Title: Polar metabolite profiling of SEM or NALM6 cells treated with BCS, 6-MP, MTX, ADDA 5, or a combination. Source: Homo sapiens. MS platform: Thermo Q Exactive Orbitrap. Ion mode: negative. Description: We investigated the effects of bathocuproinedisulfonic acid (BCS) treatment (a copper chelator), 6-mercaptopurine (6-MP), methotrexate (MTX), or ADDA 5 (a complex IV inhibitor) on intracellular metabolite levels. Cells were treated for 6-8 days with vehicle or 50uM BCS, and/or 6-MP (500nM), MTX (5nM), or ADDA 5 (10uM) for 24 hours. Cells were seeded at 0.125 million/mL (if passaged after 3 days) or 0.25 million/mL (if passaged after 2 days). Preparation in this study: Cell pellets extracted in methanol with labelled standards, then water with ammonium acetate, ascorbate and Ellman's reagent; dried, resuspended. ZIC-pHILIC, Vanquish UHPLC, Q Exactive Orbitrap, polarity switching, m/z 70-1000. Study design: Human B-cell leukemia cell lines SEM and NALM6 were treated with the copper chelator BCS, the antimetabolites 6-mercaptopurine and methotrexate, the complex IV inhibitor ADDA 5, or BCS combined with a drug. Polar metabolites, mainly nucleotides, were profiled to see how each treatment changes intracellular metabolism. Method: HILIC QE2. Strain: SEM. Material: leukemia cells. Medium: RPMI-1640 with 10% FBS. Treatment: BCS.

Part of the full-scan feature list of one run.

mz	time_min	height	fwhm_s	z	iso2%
112.990	8.58	5.1e5	6	-	-
200.021	8.58	4.7e5	10	-	-
213.983	8.58	4.6e5	7	-	-
202.037	8.58	3.7e5	7	-	-
218.031	8.58	3.3e5	6	-	-
234.062	8.58	3.2e5	4	-	-
408.060	8.58	2.8e5	10	-	-
289.030	8.58	2.5e5	6	-	-
371.047	8.58	2.3e5	10	-	-
204.970	8.58	2.2e5	6	-	-
158.995	8.58	2.1e5	7	-	-
437.075	8.58	2.1e5	4	-	-
292.075	8.58	2.1e5	4	-	-
264.073	8.58	2.0e5	12	-	-
461.039	8.58	1.7e5	7	-	-
290.089	8.58	1.7e5	6	-	-
379.033	8.60	2.1e6	9	-	-
409.044	8.60	1.0e6	9	1	-
208.987	8.60	7.6e5	6	-	-
361.023	8.60	4.9e5	9	-	-
199.983	8.60	4.8e5	21	-	-
406.044	8.60	4.3e5	9	1	66
466.085	8.60	4.0e5	4	1	-
366.971	8.60	3.9e5	6	-	-
586.994	8.60	3.6e5	9	1	-
88.988	8.60	1.9e5	15	-	-
394.043	8.60	1.8e5	4	-	-
562.954	8.60	1.7e5	6	-	-
279.073	8.60	1.7e5	4	-	-
506.981	8.62	2.8e5	7	-	-
85.030	8.63	2.3e6	7	-	-
182.989	8.63	1.5e6	6	-	-
214.997	8.63	1.1e6	6	-	-
338.045	8.63	1.0e6	7	1	-
323.062	8.63	1.0e6	14	1	-
148.023	8.63	8.2e5	10	-	-
134.047	8.63	5.2e5	13	-	-
202.974	8.63	5.2e5	10	-	-
86.001	8.63	5.0e5	9	-	-
216.994	8.63	4.3e5	6	-	-
297.023	8.63	3.3e5	6	-	-
275.013	8.63	3.2e5	16	-	-
395.084	8.63	3.0e5	4	-	-
405.029	8.63	2.7e5	6	1	14
365.043	8.63	2.5e5	9	-	-
512.090	8.63	2.2e5	7	-	-
244.047	8.63	2.0e5	4	-	-
422.005	8.63	2.0e5	6	-	-
494.078	8.63	1.8e5	3	-	-
311.062	8.63	1.7e5	3	-	-
352.089	8.63	1.6e5	4	-	-
296.015	8.63	1.6e5	4	-	-
308.099	8.65	7.9e5	12	-	-
281.028	8.65	4.7e5	4	-	-
145.028	8.65	1.5e6	9	-	-
226.013	8.65	4.7e5	9	-	-
287.041	8.65	2.0e5	9	-	-
229.036	8.65	1.9e5	4	-	-
495.081	8.65	1.9e5	4	-	-
406.993	8.65	1.8e5	5	-	-
72.017	8.68	1.0e6	6	-	-
72.993	8.68	9.7e5	6	-	-
260.992	8.68	6.5e5	4	-	-
100.012	8.68	3.3e5	7	-	-
101.025	8.70	1.6e6	21	-	-
323.062	8.70	1.4e6	12	-	-
379.033	8.70	1.3e6	3	-	-
320.063	8.70	9.7e5	3	-	-
231.052	8.70	8.8e5	10	1	-
396.961	8.70	8.3e5	3	1	-
423.090	8.70	5.6e5	6	-	-
401.066	8.70	5.5e5	4	1	-
393.079	8.70	3.4e5	6	-	-
364.991	8.70	3.2e5	4	-	-
366.970	8.70	3.1e5	4	-	-
515.090	8.70	3.0e5	11	1	-
390.049	8.70	2.8e5	4	-	-
371.047	8.70	2.8e5	6	-	-
275.013	8.70	2.7e5	6	-	-
407.064	8.70	2.5e5	4	-	-
423.059	8.70	2.5e5	3	-	-
92.928	8.70	2.4e5	6	-	-
381.049	8.70	2.4e5	4	-	-
281.028	8.70	2.4e5	3	-	-
333.028	8.70	2.4e5	4	-	-
484.020	8.70	2.3e5	4	-	-
74.025	8.70	2.3e5	10	-	-
244.023	8.70	2.3e5	4	-	-
233.155	8.70	2.2e5	4	-	-
395.083	8.70	2.2e5	4	-	-
100.040	8.70	2.1e5	9	-	-
313.018	8.70	2.0e5	4	-	-
500.126	8.70	1.9e5	4	-	-
138.987	8.70	1.8e5	10	-	-
400.069	8.70	1.7e5	4	-	-
89.024	8.73	9.8e5	21	-	-
96.970	8.73	9.7e5	16	-	-
117.021	8.73	7.7e5	10	-	-
118.052	8.73	6.8e5	12	-	-
311.062	8.73	6.0e5	3	-	-
307.031	8.73	4.8e5	4	-	-
193.025	8.73	4.0e5	4	-	-
218.031	8.73	3.4e5	6	-	-
116.984	8.73	3.0e5	9	-	-
128.000	8.73	2.3e5	10	-	-
174.014	8.73	2.0e5	6	-	-
158.995	8.73	2.0e5	6	-	-
309.064	8.77	2.6e6	3	1	55
364.058	8.77	2.0e6	9	-	-
175.026	8.77	1.7e6	21	-	-
130.052	8.77	1.7e6	6	-	-
291.036	8.77	1.6e6	3	-	-
141.032	8.77	1.5e6	12	-	-
337.042	8.77	1.4e6	3	-	-
305.052	8.77	1.3e6	11	-	-
125.026	8.77	9.6e5	6	-	-
139.986	8.77	7.8e5	7	-	-
234.062	8.77	7.1e5	6	-	-
242.080	8.77	6.6e5	9	1	-
308.068	8.77	6.4e5	15	-	-
439.149	8.77	6.2e5	4	1	-
375.086	8.77	6.0e5	7	-	-
155.036	8.77	5.3e5	7	-	-
215.057	8.77	4.9e5	7	-	-
336.063	8.77	4.8e5	15	-	-
309.047	8.77	4.8e5	3	-	-
319.048	8.77	4.6e5	18	-	-
391.089	8.77	4.5e5	9	-	-
123.063	8.77	3.3e5	10	-	-
211.002	8.77	3.2e5	9	-	-
292.073	8.77	3.1e5	7	-	-
352.058	8.77	3.0e5	14	-	-
237.062	8.77	2.5e5	12	-	-
121.031	8.77	2.4e5	9	-	-
395.064	8.77	2.3e5	7	-	-
357.068	8.77	2.1e5	3	-	-
122.026	8.77	2.1e5	10	-	-
338.062	8.77	2.1e5	9	-	-
294.070	8.77	1.9e5	3	-	-
295.067	8.77	1.7e5	3	-	-
220.047	8.77	1.7e5	7	-	-
281.051	8.77	1.7e5	3	-	-
374.090	8.77	1.6e5	9	-	-
94.981	8.80	1.9e6	9	-	-
80.965	8.80	8.0e5	7	-	-
171.007	8.80	7.6e5	6	-	-
143.037	8.80	3.0e5	9	-	-
91.022	8.80	1.8e5	7	-	-
368.089	8.82	2.3e5	11	-	-
432.061	8.82	1.9e5	10	-	-
369.085	8.84	8.1e5	10	1	6
353.071	8.84	5.0e5	10	-	-
373.045	8.84	2.7e5	9	-	-
422.144	8.84	2.4e5	9	-	-
355.035	8.84	2.0e5	8	-	-
294.083	8.84	1.8e5	15	-	-
562.955	8.84	1.6e5	16	-	-
311.062	8.87	1.3e6	3	-	-
226.997	8.87	8.8e5	3	-	-
337.043	8.87	5.6e5	3	-	-
309.047	8.87	2.4e5	11	-	-
130.052	8.90	8.6e5	6	-	-
141.032	8.90	3.2e5	7	-	-
664.120	8.90	2.2e5	10	1	-
337.059	8.92	1.9e6	11	-	-
353.054	8.92	1.0e6	11	-	-
256.096	8.92	4.4e5	4	-	-
377.054	8.92	4.0e5	10	1	-
280.029	8.92	3.6e5	14	-	-
284.041	8.92	3.0e5	13	1	-
469.101	8.92	2.1e5	15	-	-
195.052	8.92	2.1e6	6	1	-
75.009	8.92	1.1e6	21	-	-
311.062	8.92	8.3e5	4	1	7
171.008	8.92	7.7e5	7	-	-
125.026	8.92	7.6e5	16	-	-
245.039	8.92	5.1e5	15	-	-
154.064	8.92	4.3e5	15	-	-
144.008	8.92	4.3e5	12	-	-
213.982	8.92	3.7e5	18	-	-
215.057	8.92	3.7e5	7	-	-
139.986	8.92	3.3e5	7	-	-
155.036	8.92	3.2e5	7	-	-
318.096	8.92	3.1e5	10	-	-
197.023	8.92	2.8e5	6	-	-
252.034	8.92	2.6e5	10	-	-
139.053	8.92	2.6e5	16	-	-
357.068	8.92	2.5e5	12	-	-
185.113	8.92	2.3e5	7	-	-
166.055	8.92	2.2e5	6	-	-
191.038	8.92	2.2e5	9	-	-
319.079	8.92	2.2e5	7	-	-
174.042	8.92	2.2e5	13	-	-
187.023	8.92	2.0e5	7	-	-
211.002	8.92	1.8e5	6	-	-
325.998	8.92	1.7e5	14	-	-
168.014	8.95	1.8e6	12	-	-
101.025	8.95	1.7e6	7	-	-
151.005	8.95	1.4e6	12	1	-
198.991	8.95	7.7e5	18	-	-
